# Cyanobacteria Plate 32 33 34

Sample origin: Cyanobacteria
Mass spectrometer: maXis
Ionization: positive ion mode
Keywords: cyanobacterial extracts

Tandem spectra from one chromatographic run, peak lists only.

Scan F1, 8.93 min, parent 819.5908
- strong (15-100%): 184.0752; 200.1650; 201.1702; 802.5665; 819.5908
- weak (0-15%): 144.1044; 146.9832; 149.0954; 156.1367; 329.2216; 397.3304; 409.3065; 803.5695

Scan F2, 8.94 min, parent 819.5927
- strong (15-100%): 200.1651; 201.1677; 819.5933
- weak (0-15%): 156.1393; 202.1740; 277.2166; 278.2169; 397.3297; 802.5672; 803.5644

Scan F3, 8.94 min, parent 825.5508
- strong (15-100%): 184.0726; 200.1650; 201.1674; 397.3306; 743.4233; 825.5513
- weak (0-15%): 111.0737; 147.0806; 202.1707; 299.1655; 822.5921

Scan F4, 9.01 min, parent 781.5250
- strong (15-100%): 781.5257
- weak (0-15%): 184.0745; 200.1649; 201.1697; 202.1670; 248.1809; 263.1239; 275.1589; 424.3463; 760.5580; 777.5729; 778.5715; 778.6590; 779.4863

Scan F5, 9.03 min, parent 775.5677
- strong (15-100%): 200.1648; 775.5665
- weak (0-15%): 156.1377; 201.1677; 758.5380; 759.5491

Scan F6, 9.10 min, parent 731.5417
- strong (15-100%): 200.1654; 731.5412
- weak (0-15%): 156.1385; 201.1677; 714.5156; 715.5160

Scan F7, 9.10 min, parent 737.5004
- strong (15-100%): 737.4991
- weak (0-15%): 184.0742; 200.1647; 201.1679; 202.1706; 563.3458; 716.5244; 733.5430; 734.5479

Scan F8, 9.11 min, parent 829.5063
- strong (15-100%): 260.1700; 796.5113; 797.5159; 825.5471; 826.5541; 829.5056
- weak (0-15%): 169.0433; 214.0838; 228.1506; 241.1057; 249.1427; 259.1680; 315.1880; 316.1647; 319.1830; 345.1511; 373.1826; 374.2013; 387.2524; 403.2459; 431.2672; 433.7242; 447.2682; 475.3046; 503.3766; 591.3574; 712.4165; 753.4515; 754.4621; 755.4676; 781.4830; 782.4867; 783.4830; 798.5134; 827.4985; 827.5513

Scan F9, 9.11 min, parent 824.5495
- strong (15-100%): 249.1481; 259.1693; 260.1708; 305.2148; 824.5504
- weak (0-15%): 184.0733; 185.0803; 191.1098; 205.1307; 217.1596; 218.1641; 219.0979; 219.1740; 220.1767; 223.1346; 233.1918; 237.1160; 250.1591; 275.1661; 276.1698; 299.2021; 303.1954; 304.2082; 306.2101; 431.2745; 447.2679; 475.3013; 591.4280; 647.3909; 781.4807; 791.5465; 792.5278; 796.5069; 822.5145

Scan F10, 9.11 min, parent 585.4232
- strong (15-100%): 553.3973; 555.4059; 585.4234
- weak (0-15%): 152.0664; 220.0931; 523.3839; 554.3973

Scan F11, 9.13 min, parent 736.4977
- strong (15-100%): 736.4972
- weak (0-15%): 145.1039; 156.1366; 184.0730; 200.1647; 201.1681; 202.1721; 233.1853; 285.2393; 715.5190; 716.5192; 732.5438; 733.5450; 734.5483

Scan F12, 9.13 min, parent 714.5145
- strong (15-100%): 200.1653; 201.1663
- weak (0-15%): 156.1370; 163.1202; 202.1711; 711.4654

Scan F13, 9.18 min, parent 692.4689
- strong (15-100%): 692.4693
- weak (0-15%): 156.1420; 200.1639; 201.1666; 310.1928; 519.3354; 671.4861; 689.4067; 689.5171

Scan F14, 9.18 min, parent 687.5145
- strong (15-100%): 200.1644; 201.1686
- weak (0-15%): 144.1012; 156.1376; 233.1862; 670.4878; 671.4891; 672.4984; 687.5169

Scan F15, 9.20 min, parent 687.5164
- strong (15-100%): 200.1653; 670.4900; 687.5151
- weak (0-15%): 144.1019; 156.1383; 201.1683; 671.4919; 672.4929

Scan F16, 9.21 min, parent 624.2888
- strong (15-100%): 622.0297
- weak (0-15%): 204.9792; 255.1536; 287.9489; 289.9482; 311.9459; 331.9479; 333.9495; 393.9703; 411.9760; 415.9764; 455.9894; 463.2193; 475.9869; 477.2275; 477.9883; 536.2602; 540.0082; 545.2505; 546.2727; 550.2567; 558.0209; 605.2785; 606.2949; 621.6571; 622.4210; 624.2923

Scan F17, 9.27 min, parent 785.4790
- strong (15-100%): 184.0733; 785.4830
- weak (0-15%): 125.0015; 185.0783; 209.1224; 238.1172; 293.1730; 338.2056; 579.3483; 580.3555; 781.5147; 782.5355; 782.5737; 783.5654

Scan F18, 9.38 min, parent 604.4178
- strong (15-100%): 604.4182
- weak (0-15%): 119.0832; 149.0943; 200.1629; 201.1681; 238.1371; 241.1303; 255.1443; 266.1724; 370.2189; 373.2252; 431.2773; 448.3729; 492.2924; 588.4634; 602.4763

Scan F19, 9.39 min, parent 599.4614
- strong (15-100%): 200.1647; 201.1681; 582.4380; 583.4360
- weak (0-15%): 144.1034; 156.1356; 202.1754; 233.1959; 584.4427; 599.4586

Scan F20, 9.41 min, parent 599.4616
- strong (15-100%): 200.1649; 201.1674; 582.4343; 583.4372
- weak (0-15%): 121.0679; 144.1068; 156.1351; 172.1011; 326.1953; 470.3055; 583.5519; 584.4432; 597.4253; 599.4700

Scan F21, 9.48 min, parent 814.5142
- strong (15-100%): 184.0740; 233.1545; 234.1546; 814.5168
- weak (0-15%): 125.0036; 141.0579; 235.1588; 291.1940; 811.5698

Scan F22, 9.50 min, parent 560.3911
- strong (15-100%): 560.3917
- weak (0-15%): 109.1018; 151.1360; 201.1712; 209.1415; 238.1423; 241.1295; 255.1432; 267.1763; 326.1923; 335.3250; 354.2201; 387.2489; 448.2635

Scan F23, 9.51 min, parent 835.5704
- strong (15-100%): 184.0731; 216.1413; 217.1468
- weak (0-15%): 146.9796; 218.1368; 506.3730; 549.2429; 625.3997; 832.5574; 833.5124; 835.5719

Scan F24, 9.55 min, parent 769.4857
- strong (15-100%): 769.4844
- weak (0-15%): 179.1071; 184.0744; 195.0023; 196.0744; 217.1241; 233.1543; 234.1582; 235.1628; 279.1897; 577.5114; 578.5104; 765.5298; 766.5330; 766.6577; 767.4797; 767.5370

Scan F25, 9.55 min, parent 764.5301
- strong (15-100%): 233.1543; 234.1577; 277.1800; 764.5289
- weak (0-15%): 184.0738; 761.5856

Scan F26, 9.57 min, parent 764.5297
- strong (15-100%): 184.0732; 233.1539; 234.1584; 277.1833; 764.5301
- weak (0-15%): 95.0511; 149.0993; 185.0800; 278.1844; 500.3997; 578.5205; 760.5922; 761.5891; 762.5913

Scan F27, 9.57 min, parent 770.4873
- strong (15-100%): 195.0051; 197.0235; 216.1449; 234.1570; 235.1579; 577.5258; 766.5460; 767.5342; 767.6291; 770.4910
- weak (0-15%): 180.9971; 313.2756; 767.4462

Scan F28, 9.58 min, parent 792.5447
- strong (15-100%): 216.1424; 217.1454
- weak (0-15%): 184.0724; 218.1381; 792.5486

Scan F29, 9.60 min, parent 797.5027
- strong (15-100%): 184.0746; 195.0058; 196.0722; 216.1417; 218.1401; 581.3608; 607.3830; 795.6184; 797.4991
- weak (0-15%): 197.0832; 217.1472; 313.2705; 582.3714; 587.4605; 608.3821; 793.5384; 794.5961

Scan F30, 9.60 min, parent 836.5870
- strong (15-100%): 163.1102; 184.0734; 219.1738; 249.1484; 305.2108; 836.5875
- weak (0-15%): 147.0784; 165.0907; 175.0778; 216.1430; 220.1774; 231.1428; 233.1892; 277.2141; 278.2223; 833.5286

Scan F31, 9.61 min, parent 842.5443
- strong (15-100%): 842.5488
- weak (0-15%): 184.0738; 249.1539; 838.5969; 839.5969; 840.4645; 840.6180

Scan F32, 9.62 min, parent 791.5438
- strong (15-100%): 216.1416; 217.1456
- weak (0-15%): 160.0758; 173.1236; 184.0738; 185.0739; 186.0794; 218.1373; 607.3874; 787.6006; 788.3798; 788.6011; 789.4987; 791.5417

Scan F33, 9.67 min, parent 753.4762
- strong (15-100%): 217.1437; 537.3366; 563.3533; 753.4768
- weak (0-15%): 141.0505; 176.0629; 184.0747; 216.1416; 218.1394; 219.1379; 329.2396; 538.3403; 539.3377; 564.3588; 564.4365; 565.3612; 640.3555; 693.4758; 749.5101; 750.4567; 750.5306; 751.4867; 751.5651

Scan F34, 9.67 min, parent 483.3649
- strong (15-100%): 483.3644
- weak (0-15%): 172.0962; 254.1006; 466.4257; 481.5553

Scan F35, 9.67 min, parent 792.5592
- strong (15-100%): 163.1113; 219.1745; 249.1482; 305.2091; 792.5620
- weak (0-15%): 121.0635; 133.0640; 147.0787; 165.1179; 184.0754; 187.0169; 193.0852; 216.1393; 220.1778; 231.1422; 233.1899; 250.1510; 277.2186; 789.3888

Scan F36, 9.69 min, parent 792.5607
- strong (15-100%): 163.1115; 184.0741; 216.1394; 219.1749; 220.1783; 249.1481; 305.2111; 792.5594
- weak (0-15%): 147.0819; 149.1015; 164.1162; 165.0906; 193.0825; 209.1207; 219.0988; 231.1353; 233.1573; 233.1886; 234.1961; 250.1561; 251.1612; 265.1628; 275.1709; 277.2125; 278.2190; 306.2196; 497.3026; 533.2645; 745.3914; 789.5021; 790.3807; 790.5248

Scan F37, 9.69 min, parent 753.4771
- strong (15-100%): 216.1394; 218.1360; 537.3367; 538.3453; 563.3527; 753.4777
- weak (0-15%): 213.1134; 217.1434; 219.1422; 564.3568; 618.4686; 749.4987; 750.4243; 751.4515; 751.5191

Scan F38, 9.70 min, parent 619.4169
- strong (15-100%): 619.4176
- weak (0-15%): 133.0642; 150.0638; 166.0835; 269.9320; 320.2449; 331.9571; 337.1605; 352.9565; 373.9694; 390.2977; 392.2776; 393.9760; 404.3179; 413.9776; 420.3103; 421.3102; 450.3199; 475.9971; 477.9898; 540.0051; 558.0137; 616.4744; 617.4582

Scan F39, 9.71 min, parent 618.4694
- strong (15-100%): 450.3181; 540.0085; 558.0099; 618.4685
- weak (0-15%): 121.0274; 150.0646; 151.0735; 166.0805; 248.9718; 250.9071; 294.2398; 311.9502; 320.2575; 331.9511; 351.9615; 353.9501; 390.2971; 392.2845; 393.9671; 413.9776; 420.3093; 421.3246; 451.3184; 452.3201; 455.9898; 457.9797; 463.3018; 475.9939; 477.9901; 600.4617; 601.4593; 602.4755; 615.4282; 616.4432; 616.5596

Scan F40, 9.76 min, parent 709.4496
- strong (15-100%): 217.1449; 493.3146; 494.3183; 519.3272; 520.3303; 709.4515
- weak (0-15%): 173.1299; 216.1417; 218.1383; 219.1416; 495.3181; 519.3941; 521.3358; 648.4349; 707.4634
